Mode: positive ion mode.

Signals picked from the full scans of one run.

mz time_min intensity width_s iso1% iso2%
171.997 9.26 1.6e1 7 - -
111.985 9.28 2.4e1 7 - -
158.007 9.28 1.7e1 6 - -
111.523 9.28 1.6e1 3 - -
137.989 9.28 1.0e1 5 - -
102.011 9.28 5.1e0 8 - -
110.019 9.28 3.6e1 17 - -
130.010 9.28 6.1e0 3 - -
102.127 9.28 6.1e0 2 - -
273.891 9.28 3.0e0 6 - -
160.966 9.29 5.1e0 2 - -
101.011 9.29 5.1e0 4 - -
142.996 9.29 3.0e0 3 - -
313.823 9.29 2.0e0 4 - -
112.520 9.30 1.3e1 3 - -
124.957 9.30 7.1e0 3 - -
143.957 9.31 1.9e1 4 11 -
100.508 9.32 2.2e1 4 - -
114.975 9.32 1.0e1 4 - -
102.093 9.32 3.0e0 6 - -
140.997 9.33 9.1e0 4 - -
171.154 9.33 5.1e0 4 - -
102.132 9.33 4.6e0 3 - -
125.968 9.34 5.1e0 5 - -
241.892 9.34 2.3e1 5 - -
111.519 9.34 1.9e1 3 - -
303.884 9.34 1.7e1 4 - -
101.505 9.34 5.1e0 4 - -
139.990 9.37 2.7e1 4 - -
140.993 9.37 1.3e1 7 - -
113.018 9.37 1.1e1 4 - -
109.015 9.37 2.0e0 4 - -
102.509 9.38 5.1e0 3 - -
408.790 9.38 4.1e0 4 - -
126.962 9.39 7.1e0 5 - -
182.987 9.39 3.0e1 12 - -
176.976 9.39 7.6e0 6 - -
110.523 9.39 7.1e0 4 - -
155.994 9.41 4.5e0 4 - -
115.969 9.42 2.1e1 5 - -
147.972 9.42 8.2e0 3 - -
100.015 9.42 7.8e0 5 - -
139.991 9.43 2.6e1 4 - -
102.034 9.44 4.3e0 5 - -
111.983 9.45 2.7e1 7 - -
101.510 9.45 4.1e0 5 - -
115.966 9.45 2.3e1 6 - -
258.888 9.47 1.3e1 4 - -
142.966 9.47 7.2e0 4 - -
142.992 9.47 6.0e0 5 - -
169.981 9.48 1.9e1 5 - -
130.002 9.48 9.1e0 5 - -
145.933 9.49 1.9e1 3 - -
154.996 9.50 2.0e1 10 - -
111.988 9.50 1.8e1 4 - -
117.961 9.50 1.0e1 4 - -
223.992 9.50 5.1e0 4 - -
270.904 9.50 4.1e0 3 - -
301.157 9.50 2.0e0 5 - -
113.018 9.50 1.3e1 10 - -
110.021 9.52 3.3e1 20 - -
184.986 9.52 2.2e1 4 - -
241.882 9.52 2.1e1 7 - -
158.007 9.52 1.4e1 7 - -
116.971 9.54 4.1e0 6 - -
100.011 9.54 4.1e0 4 - -
182.980 9.55 2.1e1 5 - -
112.518 9.55 1.1e1 9 - -
102.032 9.56 6.1e0 5 - -
109.524 9.56 3.0e0 4 - -
102.090 9.57 6.1e0 8 - -
101.508 9.58 9.1e0 6 - -
204.971 9.58 7.1e0 6 - -
106.045 9.58 2.0e0 6 - -
102.130 9.59 3.0e0 4 - -
109.023 9.60 4.1e0 4 - -
102.507 9.60 3.0e0 4 - -
213.889 9.62 6.6e0 5 - -
101.073 9.63 4.1e0 4 - -
110.520 9.64 6.1e0 10 - -
228.194 9.64 4.1e0 3 - -
111.982 9.65 2.4e1 5 - -
241.887 9.65 1.9e1 4 - -
169.983 9.66 1.3e1 5 - -
208.950 9.66 5.1e0 3 - -
184.983 9.67 2.1e1 6 - -
113.015 9.67 1.3e1 10 - -
144.985 9.67 7.1e0 6 - -
140.996 9.68 1.2e1 6 - -
126.964 9.68 6.1e0 5 - -
101.505 9.69 6.1e0 4 - -
139.994 9.70 2.2e1 8 - -
114.972 9.70 1.1e1 5 - -
117.931 9.70 7.1e0 8 - -
101.008 9.70 6.1e0 8 - -
112.963 9.71 1.5e1 6 - -
110.523 9.71 5.1e0 5 - -
115.964 9.72 2.7e1 10 - -
125.973 9.73 8.1e0 8 - -
245.887 9.73 4.1e0 3 - -
115.969 9.74 2.2e1 10 - -
131.974 9.74 7.1e0 3 - -
173.002 9.74 3.0e0 4 - -
183.083 9.75 8.1e0 3 - -
154.994 9.76 1.8e1 5 - -
171.147 9.76 5.1e0 5 - -
184.986 9.77 2.5e1 4 - -
241.890 9.77 2.0e1 8 - -
163.002 9.77 2.0e0 3 - -
130.007 9.78 8.1e0 8 - -
139.031 9.78 6.1e0 5 - -
112.090 9.78 3.0e0 5 - -
169.981 9.78 2.0e1 4 - -
102.013 9.78 5.1e0 6 - -
163.989 9.79 5.1e0 4 - -
127.969 9.79 3.5e0 6 - -
126.958 9.80 8.1e0 3 - -
144.993 9.80 7.1e0 6 - -
131.969 9.80 5.2e0 4 - -
153.011 9.80 3.0e0 4 - -
127.957 9.80 2.0e0 6 - -
100.013 9.82 8.1e0 18 - -
102.093 9.82 6.1e0 9 - -
112.519 9.83 1.1e1 9 - -
110.518 9.83 7.1e0 3 - -
111.987 9.83 1.8e1 3 - -
117.938 9.83 6.1e0 6 - -
182.979 9.84 1.9e1 3 - -
112.963 9.84 1.3e1 7 - -
158.004 9.84 1.3e1 3 - -
165.980 9.84 7.1e0 5 - -
258.902 9.85 9.1e0 5 - -
171.147 9.85 3.0e0 4 - -
176.965 9.86 3.5e0 4 - -
303.892 9.88 1.1e1 3 - -
102.505 9.88 6.1e0 4 - -
154.991 9.89 2.8e1 9 - -
101.013 9.89 6.1e0 3 - -
270.902 9.90 3.0e0 4 - -
171.997 9.91 1.2e1 4 - -
127.453 9.91 2.0e0 4 - -
159.965 9.92 1.5e1 3 - -
112.519 9.92 1.3e1 4 - -
125.964 9.92 6.1e0 3 - -
101.079 9.92 4.1e0 6 - -
679.701 9.92 2.0e0 5 - -
111.971 9.94 1.2e1 5 - -
101.507 9.94 3.0e0 3 - -
158.002 9.94 1.4e1 4 - -
117.966 9.95 8.1e0 4 - -
260.889 9.95 7.3e0 3 - -
169.980 9.96 1.5e1 5 - -
102.020 9.96 6.1e0 5 - -
183.087 9.97 1.3e1 3 - -
139.991 9.98 3.3e1 11 - -
113.018 9.99 1.4e1 9 - -
100.961 10.00 4.1e0 4 - -
117.969 10.01 5.5e0 3 - -
109.519 10.01 3.0e0 3 - -
124.953 10.02 7.5e0 3 - -
169.985 10.03 2.1e1 4 - -
201.012 10.03 9.1e0 4 - -
242.889 10.03 9.1e0 6 - -
125.967 10.03 6.1e0 5 - -
111.687 10.03 5.1e0 2 - -
113.014 10.05 1.0e1 5 - -
102.507 10.05 6.1e0 9 - -
102.030 10.05 5.1e0 8 - -
127.957 10.05 3.0e0 4 - -
241.889 10.06 2.4e1 10 - -
110.518 10.06 6.0e0 4 - -
159.966 10.07 1.4e1 8 - -
153.988 10.08 8.5e0 5 - -
144.984 10.08 7.1e0 7 - -
111.120 10.08 5.8e0 4 - -
111.983 10.09 2.1e1 7 - -
112.517 10.09 1.5e1 4 - -
140.991 10.09 1.3e1 4 - -
130.008 10.09 1.1e1 8 - -
148.971 10.09 3.0e0 5 - -
160.943 10.09 2.0e0 5 - -
182.982 10.10 2.1e1 7 - -
101.511 10.10 7.1e0 5 - -
140.957 10.11 5.1e0 6 - -
360.824 10.11 3.0e0 5 - -
258.895 10.12 1.3e1 5 - -
142.965 10.13 1.3e1 4 - -
101.071 10.13 7.8e0 4 - -
102.036 10.13 6.1e0 7 - -
114.976 10.15 8.1e0 3 - -
117.961 10.16 1.3e1 3 - -
102.093 10.16 6.1e0 3 - -
149.025 10.16 3.0e0 6 - -
705.319 10.16 2.0e0 4 - -
497.306 10.17 2.6e1 6 - -
143.959 10.17 1.6e1 3 - -
112.956 10.17 1.1e1 5 - -
184.981 10.18 2.1e1 3 - -
346.296 10.19 1.4e1 3 - -
258.903 10.19 1.0e1 4 - -
